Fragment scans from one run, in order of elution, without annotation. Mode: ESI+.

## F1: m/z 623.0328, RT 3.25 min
(245.9410,42);(269.9385,40);(287.9488,45);(289.9356,70);(290.9195,50)
(291.9384,38);(331.9552,122);(333.9479,37);(351.9596,78);(352.9451,41)
(353.9573,59);(373.9631,57);(393.9713,203);(395.9649,38);(411.9781,36)
(413.9742,135);(414.9686,36);(415.9695,143);(455.9841,205);(457.9781,61)
(475.9919,252);(477.9900,389);(478.9919,57);(540.0068,999);(541.0060,105)
(558.0162,299);(559.0242,41);(623.0308,906)

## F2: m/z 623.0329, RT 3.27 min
(125.9902,53);(204.9739,40);(247.9320,46);(269.9391,44);(287.9484,57)
(289.9452,74);(290.9272,62);(291.9345,51);(309.9518,47);(329.9567,42)
(331.9503,120);(351.9584,108);(352.9466,54);(353.9541,61);(373.9633,53)
(393.9691,245);(413.9743,171);(415.9744,163);(455.9858,217);(457.9802,58)
(475.9951,278);(477.9858,360);(478.9823,54);(540.0070,999);(541.0058,120)
(558.0192,333);(559.0133,52);(623.0309,928)

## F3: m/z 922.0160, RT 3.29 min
(301.1400,15);(421.2176,16);(473.1175,13);(491.2002,13);(637.8037,11)
(674.9610,11);(677.9457,12);(677.9772,15);(789.9958,26);(790.9935,13)
(822.3516,12);(922.0117,999)

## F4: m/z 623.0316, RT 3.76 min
(125.9908,45);(204.9740,38);(248.9781,34);(269.9392,57);(287.9499,34)
(289.9423,73);(290.9283,43);(291.9392,45);(329.9605,42);(331.9533,100)
(333.9472,32);(351.9611,74);(353.9521,52);(373.9622,39);(391.9756,37)
(393.9698,202);(395.9629,35);(413.9766,141);(415.9702,125);(455.9889,155)
(457.9871,50);(475.9933,202);(477.9893,363);(478.9822,60);(540.0058,999)
(541.0114,112);(558.0159,285);(623.0321,806)

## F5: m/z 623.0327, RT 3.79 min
(125.9907,44);(269.9398,33);(287.9471,50);(289.9424,56);(290.9268,40)
(291.9337,50);(329.9577,37);(331.9509,107);(333.9457,40);(351.9601,78)
(352.9507,47);(353.9562,55);(373.9644,36);(393.9712,189);(395.9760,40)
(413.9758,150);(415.9733,142);(416.9576,32);(455.9888,176);(457.9838,67)
(475.9961,246);(477.9886,438);(478.9885,53);(540.0068,999);(541.0071,111)
(558.0153,315);(559.0140,42);(623.0290,825)

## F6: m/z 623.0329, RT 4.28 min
(125.9900,38);(269.9405,38);(287.9459,37);(289.9449,74);(290.9269,43)
(291.9355,45);(329.9535,53);(331.9504,112);(333.9508,56);(349.9650,49)
(351.9611,78);(353.9606,51);(373.9657,46);(393.9687,216);(395.9605,36)
(413.9743,139);(415.9720,147);(455.9871,194);(457.9855,65);(475.9913,233)
(477.9892,444);(478.9853,73);(539.8925,41);(540.0056,999);(541.0030,132)
(558.0160,345);(559.0236,36);(623.0314,922)

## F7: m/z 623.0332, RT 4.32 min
(248.9785,40);(269.9386,43);(287.9486,44);(289.9450,64);(290.9317,37)
(291.9389,38);(311.9461,40);(329.9556,48);(331.9530,152);(333.9505,49)
(351.9618,96);(353.9536,69);(373.9644,42);(393.9726,229);(395.9714,50)
(413.9767,154);(415.9743,152);(416.9536,42);(455.9859,195);(457.9821,68)
(475.9938,261);(477.9874,429);(478.9808,44);(540.0062,999);(541.0051,107)
(558.0177,368);(559.0197,40);(623.0334,924)

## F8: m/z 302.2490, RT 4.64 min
(95.0529,61);(179.0293,105);(204.1715,999);(205.1817,218);(206.1554,54)
(207.0569,61);(231.1266,60);(231.1799,81);(232.2133,204);(241.0633,63)
(245.1507,53);(260.1944,64);(302.2467,269)

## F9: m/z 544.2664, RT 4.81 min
(135.1180,12);(201.1349,12);(242.0090,24);(244.0270,14);(254.1011,11)
(323.2335,12);(339.2110,14);(339.2474,18);(376.1225,13);(464.2883,12)
(489.0380,13);(506.2225,11);(508.2454,14);(518.2129,22);(520.2267,11)
(524.2474,19);(526.2621,43);(527.1908,12);(538.2413,26);(541.2503,23)
(544.2692,999)

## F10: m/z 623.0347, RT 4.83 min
(245.9358,47);(269.9366,58);(289.9410,79);(290.9299,47);(291.9350,43)
(311.9453,42);(329.9606,44);(331.9553,113);(333.9474,69);(351.9590,115)
(352.9506,44);(373.9574,46);(391.9697,41);(393.9713,245);(395.9662,59)
(413.9761,168);(415.9704,144);(416.9597,43);(455.9890,196);(457.9760,71)
(475.9942,224);(477.9907,428);(539.8882,45);(540.0072,999);(541.0103,137)
(558.0173,306);(559.0309,41);(623.0308,855)

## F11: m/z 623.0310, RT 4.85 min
(125.9897,51);(245.9383,41);(269.9337,48);(274.9308,40);(287.9494,66)
(289.9439,101);(290.9269,39);(291.9409,54);(329.9579,52);(331.9489,131)
(351.9602,76);(353.9539,67);(373.9652,42);(391.9755,43);(393.9689,234)
(413.9758,149);(415.9723,140);(416.9613,42);(455.9864,234);(457.9909,54)
(475.9940,213);(477.9901,418);(478.9793,40);(540.0071,999);(541.0143,133)
(558.0173,339);(559.0221,41);(623.0300,785)

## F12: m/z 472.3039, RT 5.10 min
(249.0433,40);(263.1574,39);(368.9275,36);(397.2436,122);(398.2702,90)
(454.2425,37);(454.2908,97);(472.3049,999)

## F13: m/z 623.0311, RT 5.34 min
(245.9409,46);(269.9322,56);(287.9468,49);(289.9434,86);(290.9298,49)
(331.9524,143);(333.9478,68);(351.9577,121);(352.9437,44);(353.9479,63)
(373.9645,48);(391.9742,46);(393.9691,272);(395.9691,70);(411.9850,47)
(413.9790,182);(415.9680,130);(455.9868,213);(457.9846,73);(475.9893,201)
(477.9873,400);(478.9805,52);(539.8812,57);(540.0028,999);(541.0123,121)
(558.0173,337);(559.0259,49);(623.0309,896)

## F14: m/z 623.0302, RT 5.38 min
(204.9715,50);(269.9372,63);(289.9442,82);(290.9227,48);(291.9341,47)
(309.9473,48);(329.9597,53);(331.9504,113);(333.9464,42);(349.9639,43)
(351.9574,127);(352.9422,41);(353.9441,41);(373.9653,42);(393.9692,233)
(413.9740,128);(415.9705,166);(437.1931,65);(455.9856,195);(457.9826,67)
(475.9927,224);(477.9873,416);(478.9769,64);(540.0069,999);(541.0052,149)
(558.0173,316);(602.0264,38);(623.0323,883)

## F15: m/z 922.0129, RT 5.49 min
(104.0885,29);(134.9995,43);(204.0874,30);(230.8451,28);(232.0751,28)
(241.0792,34);(422.2432,41);(438.6706,31);(508.8048,28);(607.2219,35)
(621.1269,28);(677.9893,43);(790.0168,33);(884.0531,44);(922.0119,999)

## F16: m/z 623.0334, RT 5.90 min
(168.0026,41);(204.9731,51);(287.9446,44);(288.9325,41);(289.9412,107)
(290.9181,42);(329.9574,51);(331.9504,154);(333.9539,47);(351.9599,129)
(353.9579,56);(373.9630,52);(391.9749,49);(393.9650,210);(395.9674,44)
(411.9838,41);(413.9752,124);(415.9681,148);(433.9867,42);(455.9917,209)
(457.9818,56);(475.9926,197);(477.9904,387);(540.0041,897);(541.0071,108)
(558.0159,332);(559.0315,48);(623.0307,999)

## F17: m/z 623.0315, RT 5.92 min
(287.9510,66);(289.9471,58);(290.9250,38);(291.9384,51);(311.9460,42)
(329.9637,53);(331.9533,157);(333.9495,61);(349.9711,44);(351.9583,154)
(353.9506,65);(373.9646,60);(391.9800,46);(393.9733,255);(395.9619,39)
(411.9773,39);(413.9772,158);(415.9760,102);(455.9838,196);(457.9788,76)
(475.9949,238);(477.9873,348);(478.9727,57);(540.0056,999);(541.0057,126)
(558.0165,340);(602.0283,43);(623.0316,793)

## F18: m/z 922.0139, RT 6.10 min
(135.0014,53);(184.0712,41);(292.9194,30);(301.1378,38);(326.2290,37)
(373.0506,32);(421.0577,29);(421.2336,40);(453.9363,43);(590.8906,31)
(639.0383,30);(657.1776,31);(677.9810,52);(789.9930,39);(899.7318,30)
(922.0150,999)

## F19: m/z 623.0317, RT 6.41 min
(267.9397,41);(274.9299,49);(289.9466,114);(311.9400,61);(331.9514,209)
(333.9503,49);(349.9633,55);(351.9619,112);(353.9513,77);(371.9755,51)
(373.9645,60);(391.9749,57);(393.9715,245);(411.9809,57);(413.9714,172)
(414.9670,44);(415.9759,141);(455.9878,274);(457.9857,75);(475.9945,302)
(477.9893,379);(478.9876,76);(540.0043,999);(541.0082,122);(557.9393,48)
(558.0173,380);(559.0107,53);(623.0351,815)

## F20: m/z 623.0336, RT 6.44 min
(125.9911,63);(269.9413,60);(287.9449,70);(289.9454,84);(290.9236,46)
(291.9418,106);(311.9532,49);(329.9589,52);(331.9518,145);(351.9639,79)
(352.9594,46);(353.9598,60);(373.9705,46);(391.9713,54);(393.9703,269)
(395.9702,52);(413.9779,218);(415.9704,163);(455.9862,315);(457.9885,56)
(475.9971,268);(477.9885,429);(478.9951,60);(540.0049,999);(541.0095,114)
(558.0172,347);(559.0222,46);(623.0317,889)

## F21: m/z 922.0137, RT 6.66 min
(184.0723,60);(228.9495,54);(301.1433,320);(396.0507,49);(421.2319,71)
(566.9166,69);(604.8216,50);(662.0787,52);(922.0182,999)

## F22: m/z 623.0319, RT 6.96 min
(269.9309,63);(289.9276,49);(289.9481,53);(290.9326,45);(329.9553,49)
(331.9507,104);(349.9588,48);(351.9550,113);(371.9756,45);(373.9724,73)
(393.9020,51);(393.9698,174);(395.9621,53);(413.9740,147);(415.9720,141)
(455.9851,179);(457.9867,88);(475.9899,228);(477.9048,49);(477.9916,463)
(478.9922,48);(496.0085,46);(539.9171,96);(540.0058,999);(541.0058,113)
(558.0151,309);(559.0199,111);(623.0319,948)

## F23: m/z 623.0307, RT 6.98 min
(125.9920,84);(204.9729,90);(245.9387,49);(248.9794,51);(274.9342,64)
(287.9467,89);(289.9421,117);(291.9414,81);(329.9540,73);(331.9482,161)
(336.9377,51);(351.9510,63);(353.9505,76);(393.9704,282);(413.9758,251)
(415.9703,206);(455.9854,309);(457.9831,93);(475.9937,251);(477.0027,52)
(477.9871,461);(478.9826,63);(540.0021,943);(541.0059,218);(558.0174,509)
(559.0269,61);(602.0273,46);(623.0325,999)

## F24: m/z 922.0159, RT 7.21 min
(135.0003,103);(138.0559,52);(184.0741,113);(205.0882,54);(226.9562,54)
(270.9953,56);(301.1386,94);(302.1394,75);(314.0817,51);(353.2557,73)
(368.8870,65);(421.2365,69);(531.2682,66);(789.9526,57);(810.6473,51)
(857.6537,57);(922.0240,999)

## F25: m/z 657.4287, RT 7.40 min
(107.0531,55);(135.0044,47);(149.0532,96);(161.0788,83);(163.1105,273)
(164.1098,47);(205.1167,37);(207.1321,45);(219.1696,193);(220.1024,51)
(259.1708,130);(267.1239,767);(268.1329,155);(300.9323,43);(323.1821,999)
(324.1875,206);(338.9398,47);(379.2435,46);(415.1678,207);(416.1584,46)
(416.1870,54);(433.1866,43);(434.1935,39);(471.2311,82);(472.1912,49)
(472.2365,101);(527.2887,140);(528.2693,90)

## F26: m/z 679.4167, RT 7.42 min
(135.0021,85);(184.0651,39);(244.9757,47);(313.0050,38);(337.0993,58)
(365.1174,72);(366.1529,46);(448.9812,38);(679.4207,999)

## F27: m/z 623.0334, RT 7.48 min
(125.9912,81);(204.9735,58);(287.9515,96);(290.9186,76);(292.9229,57)
(329.9641,85);(331.9544,135);(333.9541,55);(351.9609,162);(352.9461,61)
(353.9654,75);(354.9496,49);(373.9499,66);(393.9692,263);(394.9759,46)
(395.9659,91);(413.9741,208);(415.9744,134);(455.9895,184);(457.9753,101)
(475.9953,264);(476.9966,58);(477.9921,431);(478.9922,45);(540.0051,999)
(541.0055,184);(558.0165,244);(623.0302,882)

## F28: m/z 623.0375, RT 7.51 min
(125.9910,74);(269.9335,80);(274.9365,64);(287.9271,50);(289.9397,75)
(290.9302,83);(291.9331,44);(329.9619,65);(331.9522,104);(333.9535,59)
(351.9587,115);(353.9567,71);(373.9646,56);(393.9709,252);(413.9742,174)
(415.9707,172);(416.9509,64);(455.9906,228);(457.9830,55);(475.9303,46)
(475.9942,259);(476.9883,56);(477.9893,441);(478.9897,73);(540.0071,999)
(541.0076,122);(558.0129,257);(623.0298,951)

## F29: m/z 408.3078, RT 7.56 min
(95.0421,52);(97.0708,52);(97.1037,55);(134.9842,51);(150.0936,69)
(178.0936,67);(178.1182,83);(179.1243,76);(184.0720,999);(185.0787,136)
(250.1759,267);(251.1821,53);(264.1710,52);(264.2216,79);(264.2683,472)
(265.2748,131);(266.1711,154);(268.1715,52)

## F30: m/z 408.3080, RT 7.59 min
(95.0913,55);(124.9999,72);(134.9961,103);(184.0723,999);(185.0702,69)
(248.2089,58);(250.1710,129);(264.2651,490);(266.1761,63);(327.2297,52)
(355.1151,51)

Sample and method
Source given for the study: animalia
Instrument: maXis
Preparation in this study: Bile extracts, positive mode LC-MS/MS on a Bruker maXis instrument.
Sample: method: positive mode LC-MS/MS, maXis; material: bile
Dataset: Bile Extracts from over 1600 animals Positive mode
